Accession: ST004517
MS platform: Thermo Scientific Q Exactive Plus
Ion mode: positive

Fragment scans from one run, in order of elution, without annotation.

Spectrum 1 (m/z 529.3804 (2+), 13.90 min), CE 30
pk 80.055 0.14
pk 85.101 0.61
pk 87.044 0.51
pk 89.060 1.00
pk 102.068 0.15
pk 133.086 0.59
pk 141.164 0.13
pk 177.112 0.25
pk 842.531 0.32
pk 843.534 0.11

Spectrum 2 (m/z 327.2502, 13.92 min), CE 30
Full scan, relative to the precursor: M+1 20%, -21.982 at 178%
pk 98.984 0.01
pk 327.251 1.00

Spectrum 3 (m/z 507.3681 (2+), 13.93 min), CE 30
pk 71.086 0.52
pk 73.029 0.20
pk 80.055 0.13
pk 85.101 0.71
pk 87.044 0.33
pk 89.060 1.00
pk 133.086 0.60
pk 177.112 0.26
pk 798.506 0.34
pk 799.510 0.14

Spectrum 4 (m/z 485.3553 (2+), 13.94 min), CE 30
pk 71.086 0.58
pk 73.029 0.20
pk 80.055 0.15
pk 85.101 0.72
pk 87.044 0.26
pk 89.060 1.00
pk 133.086 0.57
pk 177.112 0.23
pk 369.230 0.13
pk 754.479 0.32

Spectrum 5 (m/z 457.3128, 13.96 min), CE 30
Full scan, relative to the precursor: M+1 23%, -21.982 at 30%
pk 57.070 0.01
pk 67.994 0.01
pk 71.086 0.02
pk 85.101 0.01
pk 89.060 0.01
pk 133.086 0.01
pk 193.050 0.01
pk 194.052 0.01
pk 440.356 0.01
pk 457.313 1.00

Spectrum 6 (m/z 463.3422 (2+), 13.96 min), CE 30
pk 71.086 0.68
pk 73.029 0.21
pk 85.101 0.73
pk 87.044 0.23
pk 89.060 1.00
pk 102.067 0.16
pk 133.086 0.61
pk 177.112 0.25
pk 376.238 0.19
pk 710.453 0.28

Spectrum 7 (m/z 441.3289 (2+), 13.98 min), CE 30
pk 71.086 0.67
pk 73.029 0.23
pk 80.055 0.18
pk 85.101 0.70
pk 87.044 0.21
pk 89.060 1.00
pk 133.086 0.58
pk 177.112 0.22
pk 354.225 0.28
pk 666.427 0.24

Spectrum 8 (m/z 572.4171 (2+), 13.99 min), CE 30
pk 87.044 0.25
pk 89.060 0.40
pk 101.060 0.22
pk 115.075 0.23
pk 117.091 1.00
pk 133.086 0.36
pk 175.133 0.51
pk 233.174 0.21
pk 778.552 0.13
pk 836.591 0.16

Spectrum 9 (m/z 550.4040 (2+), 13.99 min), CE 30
pk 87.044 0.11
pk 89.060 0.21
pk 101.060 0.11
pk 115.075 0.15
pk 117.091 1.00
pk 133.085 0.10
pk 175.133 0.39
pk 233.175 0.20
pk 792.569 0.14
pk 850.605 0.14

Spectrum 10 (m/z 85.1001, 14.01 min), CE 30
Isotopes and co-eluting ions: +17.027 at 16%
pk 68.064 1.00
pk 68.068 0.47
pk 69.070 0.27

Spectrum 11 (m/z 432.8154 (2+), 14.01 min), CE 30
pk 71.086 0.64
pk 73.029 0.21
pk 80.055 0.17
pk 85.101 0.63
pk 87.044 0.25
pk 89.060 1.00
pk 115.075 0.21
pk 133.086 0.59
pk 177.112 0.27
pk 228.146 0.16

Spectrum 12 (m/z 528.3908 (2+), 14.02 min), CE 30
pk 87.044 0.16
pk 89.060 0.27
pk 97.424 0.08
pk 115.075 0.16
pk 117.091 1.00
pk 133.086 0.18
pk 175.133 0.42
pk 233.175 0.21
pk 748.541 0.12
pk 806.584 0.12
